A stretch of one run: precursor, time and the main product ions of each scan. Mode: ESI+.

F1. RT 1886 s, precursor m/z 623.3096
267.224(21) | 321.980(10) | 511.273(11) | 567.298(100) | 567.934(5) | 606.182(37)

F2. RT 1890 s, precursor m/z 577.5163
135.023(4) | 149.130(3) | 151.153(3) | 237.173(6) | 239.175(24) | 247.181(10) | 265.198(41) | 321.241(13) | 341.257(4) | 503.468(8) | 521.328(6) | 559.411(8) | 560.356(4) | 577.509(100)

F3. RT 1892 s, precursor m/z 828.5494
184.023(100) | 627.547(4) | 628.566(8) | 629.565(89) | 643.585(16) | 810.618(17)

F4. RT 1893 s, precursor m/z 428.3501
243.002(16) | 270.216(8) | 288.258(22) | 299.028(100) | 309.371(5) | 311.269(6) | 316.255(4) | 318.878(4) | 340.998(7) | 353.748(4) | 355.219(91) | 372.234(5) | 411.310(19)

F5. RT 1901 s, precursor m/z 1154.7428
579.295(8) | 635.301(9) | 691.355(13) | 731.397(6) | 745.233(88) | 747.441(10) | 801.232(100) | 803.455(6) | 857.304(89) | 859.532(7) | 913.408(36) | 951.543(12) | 969.602(10) | 1007.620(4)

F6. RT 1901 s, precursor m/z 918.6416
118.921(7) | 137.972(6) | 141.958(6) | 158.204(6) | 178.212(6) | 184.073(29) | 219.174(12) | 399.178(100) | 455.241(34) | 499.989(7) | 511.301(41) | 567.365(8) | 817.852(7) | 894.896(7)

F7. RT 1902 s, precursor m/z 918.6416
399.124(9) | 455.269(9) | 511.296(21) | 565.161(100) | 567.440(5) | 621.203(91) | 623.350(6) | 676.056(3) | 677.240(62) | 733.313(17) | 900.565(5)

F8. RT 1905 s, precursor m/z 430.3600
244.051(8) | 298.267(10) | 300.222(43) | 301.162(50) | 311.251(75) | 318.845(13) | 320.852(19) | 340.881(8) | 341.998(20) | 356.099(57) | 357.149(100) | 374.228(9) | 412.353(39) | 413.236(32)

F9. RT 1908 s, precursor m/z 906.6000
283.065(17) | 645.548(12) | 646.548(62) | 707.525(14) | 819.610(24) | 821.613(18) | 860.483(13) | 862.538(16) | 870.590(19) | 876.634(14) | 877.568(14) | 888.608(100) | 889.644(32) | 898.526(13)

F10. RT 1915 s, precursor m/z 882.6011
283.009(40) | 600.651(18) | 621.481(15) | 622.510(100) | 623.519(21) | 683.561(20) | 697.274(16) | 699.545(14) | 720.613(14) | 739.529(15) | 795.583(75) | 846.763(15) | 864.658(100) | 865.536(22)

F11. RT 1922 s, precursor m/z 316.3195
106.048(6) | 188.123(1) | 255.259(1) | 259.879(1) | 269.273(1) | 270.206(12) | 280.293(1) | 284.293(1) | 297.301(6) | 298.257(9) | 299.112(1) | 316.316(100)

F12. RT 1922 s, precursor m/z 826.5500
95.085(4) | 102.055(6) | 119.085(3) | 120.966(4) | 124.036(4) | 184.073(100) | 185.076(3) | 203.179(5) | 222.013(23) | 341.303(26) | 605.546(8) | 627.532(19)

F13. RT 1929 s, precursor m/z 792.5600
184.032(4) | 605.600(12) | 606.589(17) | 607.579(100) | 651.595(4) | 705.460(4) | 774.520(4)

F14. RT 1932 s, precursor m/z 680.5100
184.017(100) | 185.023(32) | 186.039(13) | 624.409(11) | 662.447(3)

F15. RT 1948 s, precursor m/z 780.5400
183.990(100) | 184.989(23) | 186.004(9) | 529.361(6) | 530.337(4) | 547.351(25) | 548.389(16) | 593.362(8) | 622.431(5) | 639.517(6) | 762.461(9)

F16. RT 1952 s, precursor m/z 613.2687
239.189(41) | 339.956(17) | 596.172(100)

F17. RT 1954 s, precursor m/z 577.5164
135.039(4) | 149.102(4) | 165.113(3) | 237.167(7) | 239.136(22) | 247.171(9) | 265.183(39) | 321.251(13) | 341.348(3) | 503.463(7) | 521.308(14) | 559.470(9) | 560.361(3) | 577.510(100)

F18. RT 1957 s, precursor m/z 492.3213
254.247(11) | 286.245(4) | 436.255(16) | 437.182(19) | 445.242(4) | 446.284(3) | 474.471(100) | 475.316(47)

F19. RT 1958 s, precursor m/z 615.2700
239.187(24) | 240.280(6) | 241.199(9) | 340.061(4) | 341.055(5) | 342.029(11) | 597.299(11) | 598.234(100)

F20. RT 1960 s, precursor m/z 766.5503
184.017(100) | 364.284(11) | 377.315(8) | 403.247(22) | 406.259(6) | 625.541(63) | 636.497(4) | 668.492(8) | 679.368(6) | 706.512(7) | 707.445(4) | 748.493(34) | 749.483(18) | 766.544(10)

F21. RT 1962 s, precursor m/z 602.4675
265.197(5) | 313.189(6) | 314.256(4) | 319.225(3) | 341.279(4) | 345.207(3) | 476.325(4) | 528.509(4) | 546.347(12) | 570.449(100) | 571.192(5) | 584.337(17) | 585.488(9) | 593.533(5)

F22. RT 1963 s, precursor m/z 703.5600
184.010(100) | 185.013(26) | 186.034(11) | 685.601(16)

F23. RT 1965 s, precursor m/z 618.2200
277.194(11) | 279.294(12) | 280.188(17) | 339.245(13) | 341.274(100) | 342.325(34) | 558.468(15) | 561.302(29) | 562.367(99) | 582.550(18) | 583.437(17) | 599.522(54) | 600.518(69) | 601.371(46)

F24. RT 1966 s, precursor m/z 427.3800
128.974(8) | 185.052(47) | 203.083(17) | 269.149(69) | 287.170(12) | 297.156(26) | 315.205(100) | 371.186(3) | 409.340(3)

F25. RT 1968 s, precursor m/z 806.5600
183.991(100) | 184.970(17) | 185.959(7) | 537.284(7) | 605.547(18) | 606.524(26) | 607.552(98) | 621.412(25) | 650.526(7) | 652.537(5) | 661.446(7) | 665.566(4) | 788.542(21) | 789.389(4)

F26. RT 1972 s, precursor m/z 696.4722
262.273(6) | 504.492(7) | 516.488(100) | 518.459(11) | 534.498(39) | 639.302(4) | 640.386(33) | 678.494(7) | 679.452(71)

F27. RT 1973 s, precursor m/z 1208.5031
619.524(24) | 671.383(22) | 690.479(49) | 744.525(23) | 837.522(32) | 949.630(28) | 1003.360(24) | 1004.596(27) | 1050.695(28) | 1135.698(50) | 1156.295(48) | 1163.947(31) | 1178.244(100) | 1190.903(39)

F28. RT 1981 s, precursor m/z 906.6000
283.100(11) | 309.151(8) | 576.445(10) | 578.509(7) | 646.553(41) | 650.558(12) | 754.514(11) | 821.565(14) | 830.627(11) | 847.616(8) | 853.714(7) | 862.494(8) | 888.685(100) | 889.750(19)

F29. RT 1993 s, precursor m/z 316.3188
188.126(4) | 204.183(4) | 243.994(5) | 259.238(7) | 260.139(12) | 270.266(69) | 280.289(4) | 281.941(5) | 297.355(20) | 298.249(100) | 299.263(15)

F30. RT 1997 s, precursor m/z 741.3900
184.030(8) | 364.307(4) | 377.300(5) | 378.252(8) | 600.474(50) | 605.613(6) | 617.471(4) | 643.577(5) | 678.414(6) | 681.583(4) | 682.545(16) | 722.745(5) | 723.767(43) | 724.414(100)

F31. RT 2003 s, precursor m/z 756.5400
184.009(100) | 184.980(29) | 185.982(10) | 255.179(7) | 615.495(7) | 697.495(3) | 738.521(4)

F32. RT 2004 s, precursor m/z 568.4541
297.092(8) | 298.247(100) | 299.255(5) | 341.269(8) | 512.241(13) | 550.415(9) | 551.431(3)

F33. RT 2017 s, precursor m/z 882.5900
183.998(100) | 185.049(21) | 186.220(8) | 282.926(6) | 557.554(5) | 558.635(6) | 621.593(8) | 622.492(48) | 623.475(9) | 683.605(9) | 784.589(5) | 795.538(23) | 796.559(7) | 864.554(33)

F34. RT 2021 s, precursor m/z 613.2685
239.167(46) | 327.365(3) | 339.984(17) | 557.357(12) | 595.560(14) | 596.261(100)

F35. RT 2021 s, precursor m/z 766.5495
183.994(100) | 184.945(6) | 364.256(9) | 375.200(10) | 377.298(5) | 403.246(26) | 624.607(5) | 625.508(84) | 626.658(4) | 668.582(5) | 679.439(89) | 706.557(9) | 748.491(42) | 749.495(22)

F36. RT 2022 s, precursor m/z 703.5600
184.015(100) | 184.998(22) | 186.016(9) | 685.557(18)

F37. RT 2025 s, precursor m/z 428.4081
185.105(45) | 244.196(3) | 269.170(2) | 270.247(81) | 340.972(3) | 355.025(4) | 410.384(8) | 428.411(100)

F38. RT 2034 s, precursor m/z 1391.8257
676.662(53) | 688.387(22) | 692.415(19) | 705.939(28) | 715.613(43) | 730.750(100) | 800.646(11) | 874.303(35) | 889.800(21) | 1289.356(31) | 1349.707(26) | 1363.954(24) | 1374.232(52) | 1382.711(91)

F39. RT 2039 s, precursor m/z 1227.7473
520.581(20) | 694.380(12) | 844.634(46) | 862.789(12) | 900.679(13) | 1006.619(41) | 1008.609(12) | 1024.727(42) | 1042.663(16) | 1064.786(11) | 1098.750(19) | 1154.839(14) | 1164.731(20) | 1209.712(100)

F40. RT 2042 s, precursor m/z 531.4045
111.078(8) | 167.099(5) | 185.132(4) | 273.113(45) | 291.126(33) | 345.158(100) | 390.321(3) | 475.258(9) | 513.384(65)

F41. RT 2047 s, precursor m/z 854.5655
184.002(100) | 655.575(78) | 669.552(7) | 670.554(4) | 794.486(24) | 795.500(16) | 818.605(3) | 836.618(18) | 837.650(5)

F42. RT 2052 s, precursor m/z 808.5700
184.019(96) | 184.974(13) | 482.359(8) | 537.335(20) | 606.445(5) | 621.460(29) | 623.584(5) | 648.469(12) | 649.447(51) | 650.458(100) | 666.445(20) | 667.546(5) | 762.585(8) | 790.587(33)

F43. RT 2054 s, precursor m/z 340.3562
95.066(8) | 97.090(5) | 121.142(7) | 135.066(8) | 247.225(12) | 248.198(5) | 265.227(22) | 266.279(9) | 283.246(9) | 284.158(19) | 304.277(43) | 305.268(12) | 322.289(100) | 323.285(26)

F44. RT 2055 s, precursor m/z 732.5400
184.002(100) | 185.003(28) | 185.996(11)

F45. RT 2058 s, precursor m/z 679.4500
184.033(54) | 185.032(11) | 567.351(14) | 595.418(15) | 605.397(6) | 607.415(4) | 623.422(100) | 661.463(59)

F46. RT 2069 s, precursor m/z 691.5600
124.999(4) | 184.072(100) | 185.076(30) | 186.077(11)

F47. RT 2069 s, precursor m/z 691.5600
184.025(100) | 184.995(34) | 185.996(14) | 635.376(3) | 673.517(22)

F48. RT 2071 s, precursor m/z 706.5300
184.073(100) | 185.076(23) | 186.077(10)

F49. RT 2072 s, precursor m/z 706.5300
184.016(100) | 185.003(29) | 185.993(11) | 650.487(3) | 688.575(4)

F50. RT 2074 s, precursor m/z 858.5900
183.999(100) | 184.976(22) | 185.994(5) | 282.961(12) | 577.506(3) | 599.521(3) | 651.618(5) | 659.686(3) | 673.524(22) | 674.523(4) | 692.440(3) | 771.548(11) | 772.562(4) | 840.638(8)

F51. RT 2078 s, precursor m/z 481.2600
368.176(4) | 369.230(6) | 424.269(14) | 425.236(32) | 445.267(100) | 446.266(6) | 463.342(7) | 464.205(3)

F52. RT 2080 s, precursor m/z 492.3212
109.101(13) | 125.000(8) | 184.073(9) | 205.157(7) | 244.262(20) | 254.247(7) | 254.284(17) | 270.278(29) | 288.290(11) | 380.166(15) | 435.336(42) | 436.230(20) | 436.338(40) | 474.428(100)

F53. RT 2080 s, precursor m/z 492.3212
254.283(4) | 288.351(4) | 419.317(3) | 435.272(13) | 436.255(34) | 437.171(4) | 473.755(4) | 474.415(39) | 475.293(100) | 476.107(4) | 483.683(6)

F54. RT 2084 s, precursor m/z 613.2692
239.168(40) | 327.262(11) | 339.971(15) | 488.475(4) | 501.355(3) | 557.315(31) | 594.583(6) | 596.109(100) | 596.827(4)

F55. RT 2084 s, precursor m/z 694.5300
184.073(100) | 185.076(27) | 186.077(13)

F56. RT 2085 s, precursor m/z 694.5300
184.022(100) | 185.017(34) | 186.011(15) | 336.200(7) | 337.325(4) | 570.443(5) | 638.413(12) | 676.505(5)

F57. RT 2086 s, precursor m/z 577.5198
219.110(5) | 239.157(11) | 247.188(4) | 265.194(19) | 298.265(27) | 299.264(25) | 321.232(6) | 465.249(9) | 503.464(5) | 521.302(100) | 559.464(5)

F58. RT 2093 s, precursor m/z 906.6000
282.988(17) | 287.020(11) | 646.584(53) | 650.554(15) | 722.190(12) | 819.649(10) | 821.527(13) | 847.512(71) | 870.556(10) | 888.620(100) | 889.814(14) | 897.779(13) | 901.212(20) | 906.606(76)

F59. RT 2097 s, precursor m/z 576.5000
219.135(14) | 298.276(100) | 299.263(6) | 305.183(8) | 520.436(9) | 558.444(4)

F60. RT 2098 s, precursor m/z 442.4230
171.104(44) | 199.155(7) | 270.254(13) | 298.292(100) | 299.306(4)

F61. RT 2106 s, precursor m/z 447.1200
91.057(14) | 149.044(40) | 151.041(14) | 167.054(12) | 225.043(9) | 326.982(15) | 341.014(9) | 342.017(8) | 343.014(46) | 359.027(19) | 360.027(15) | 361.024(100) | 409.305(65) | 410.308(51)

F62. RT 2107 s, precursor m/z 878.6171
146.981(24) | 184.073(100) | 673.513(3) | 695.498(43)

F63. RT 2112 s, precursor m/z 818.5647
184.030(100) | 619.617(5) | 633.595(68) | 759.458(14) | 800.643(5)

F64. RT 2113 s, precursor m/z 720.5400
184.017(100) | 185.019(27) | 186.010(9) | 359.213(6) | 362.217(22) | 702.537(11)

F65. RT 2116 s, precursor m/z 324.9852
135.092(7) | 185.177(10) | 211.266(7) | 213.206(22) | 251.264(9) | 255.191(15) | 265.218(12) | 269.208(100) | 279.252(15) | 281.217(27) | 283.299(35) | 289.912(13) | 307.196(91) | 309.236(9)

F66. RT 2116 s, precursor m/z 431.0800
91.057(8) | 149.044(29) | 150.043(4) | 151.041(11) | 167.055(8) | 225.042(4) | 326.982(8) | 341.016(9) | 342.016(7) | 343.014(46) | 344.993(5) | 359.027(17) | 360.027(15) | 361.024(100)

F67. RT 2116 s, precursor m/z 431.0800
341.013(18) | 342.011(15) | 343.013(100) | 361.000(5)

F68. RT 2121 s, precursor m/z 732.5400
184.010(100) | 185.013(26) | 186.002(10)

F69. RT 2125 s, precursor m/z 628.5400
203.113(4) | 254.207(4) | 269.185(7) | 270.172(6) | 341.272(100) | 342.269(95) | 343.207(5) | 345.241(3) | 610.706(6) | 611.337(14)

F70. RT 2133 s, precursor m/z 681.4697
199.087(4) | 251.121(4) | 259.034(6) | 277.128(4) | 393.268(6) | 411.278(5) | 501.553(4) | 543.376(31) | 545.399(23) | 557.449(12) | 561.382(57) | 597.397(8) | 625.393(25) | 663.472(100)

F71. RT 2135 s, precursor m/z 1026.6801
520.585(7) | 521.545(11) | 522.541(17) | 539.743(8) | 540.651(11) | 683.676(4) | 684.678(5) | 702.715(5) | 841.771(6) | 846.693(11) | 864.585(10) | 906.467(4) | 936.508(4) | 1008.755(100)

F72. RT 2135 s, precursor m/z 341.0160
81.074(4) | 95.102(5) | 123.075(4) | 249.243(3) | 266.275(5) | 267.238(10) | 284.142(9) | 285.221(23) | 305.366(5) | 322.273(3) | 323.257(21) | 324.973(100) | 325.962(21)

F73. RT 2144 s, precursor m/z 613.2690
239.164(36) | 269.221(3) | 327.259(16) | 339.913(16) | 501.288(9) | 556.390(4) | 557.350(87) | 594.702(7) | 596.110(100) | 596.772(6)

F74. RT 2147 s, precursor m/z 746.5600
184.002(100) | 185.005(27) | 186.027(10) | 359.225(10) | 386.217(11) | 388.232(38) | 605.613(6) | 622.502(5) | 728.521(12)

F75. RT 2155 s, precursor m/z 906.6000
286.972(27) | 506.673(17) | 601.330(14) | 622.528(19) | 646.455(100) | 707.595(14) | 788.930(36) | 805.617(16) | 821.668(37) | 847.639(50) | 870.718(23) | 888.769(71) | 889.701(84) | 892.570(24)

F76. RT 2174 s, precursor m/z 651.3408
184.010(5) | 193.071(4) | 277.225(9) | 295.236(84) | 321.960(42) | 341.274(8) | 356.973(4) | 539.270(6) | 594.361(4) | 595.352(88) | 632.627(3) | 634.203(100)

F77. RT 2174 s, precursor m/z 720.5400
184.017(97) | 185.022(28) | 186.069(8) | 238.182(3) | 336.186(100) | 357.253(4) | 360.210(4) | 362.278(13) | 364.212(9) | 385.252(46) | 579.511(6) | 596.554(5) | 702.486(29)

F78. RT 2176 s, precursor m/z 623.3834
455.196(13) | 511.258(100) | 567.321(51) | 623.382(9)

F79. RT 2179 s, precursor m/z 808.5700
184.032(100) | 185.000(19) | 186.045(6) | 537.354(10) | 606.339(3) | 621.454(12) | 623.537(5) | 649.445(7) | 650.465(19) | 666.473(9) | 762.569(5) | 790.640(6)

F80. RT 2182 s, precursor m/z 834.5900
184.014(100) | 185.015(25) | 186.003(7) | 563.418(8) | 627.633(6) | 647.544(14) | 649.503(45) | 675.464(9) | 676.460(11) | 747.491(50) | 748.491(10) | 775.509(5) | 788.636(5) | 816.575(10)

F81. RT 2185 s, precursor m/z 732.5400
184.031(100) | 185.019(22) | 186.009(10)

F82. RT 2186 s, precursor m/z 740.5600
184.003(47) | 557.447(5) | 597.494(7) | 598.509(10) | 599.486(100) | 600.194(3) | 681.446(26) | 740.568(8)

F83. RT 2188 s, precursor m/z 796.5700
184.026(100) | 185.021(28) | 186.052(11) | 392.319(5) | 405.302(4) | 436.266(12) | 459.248(13) | 595.500(4) | 611.623(7) | 655.557(14) | 672.565(4) | 737.630(5) | 778.541(13) | 779.542(9)

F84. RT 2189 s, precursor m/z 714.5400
184.010(77) | 573.499(100) | 655.499(15)

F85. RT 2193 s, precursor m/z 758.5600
184.023(100) | 185.010(28) | 186.023(11)

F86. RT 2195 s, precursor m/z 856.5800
183.998(100) | 185.030(4) | 657.580(13) | 671.610(5) | 769.505(12) | 776.440(3) | 796.490(7) | 797.585(9) | 838.588(6) | 839.544(3)

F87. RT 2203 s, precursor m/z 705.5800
184.072(100) | 185.076(25) | 186.077(11)

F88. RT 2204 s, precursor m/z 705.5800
184.025(100) | 185.013(33) | 186.030(13) | 687.584(20)

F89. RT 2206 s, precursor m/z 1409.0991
703.609(71) | 704.589(13) | 705.580(11) | 706.561(83) | 717.611(4) | 720.554(9) | 886.652(4) | 887.650(8) | 888.768(13) | 889.601(100)

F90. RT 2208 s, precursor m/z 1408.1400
703.585(52) | 704.583(100) | 705.667(51) | 718.745(4) | 886.665(22) | 887.638(59) | 888.638(46)

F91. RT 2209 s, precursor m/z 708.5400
184.037(100) | 185.034(33) | 186.033(14) | 350.212(9) | 359.314(3) | 652.443(14)

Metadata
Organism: Homo sapiens
Mass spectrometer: LTQ Orbitrap Velos
Preparation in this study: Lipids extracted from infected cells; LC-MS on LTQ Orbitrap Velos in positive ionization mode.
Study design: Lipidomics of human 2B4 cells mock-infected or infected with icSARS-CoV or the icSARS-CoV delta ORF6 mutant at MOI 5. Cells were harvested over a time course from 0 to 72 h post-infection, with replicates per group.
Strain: 2B4
Treatment: icSARS-CoV infection
Material: cells
Time: 0 h post-infection
Dose: MOI 5
Method: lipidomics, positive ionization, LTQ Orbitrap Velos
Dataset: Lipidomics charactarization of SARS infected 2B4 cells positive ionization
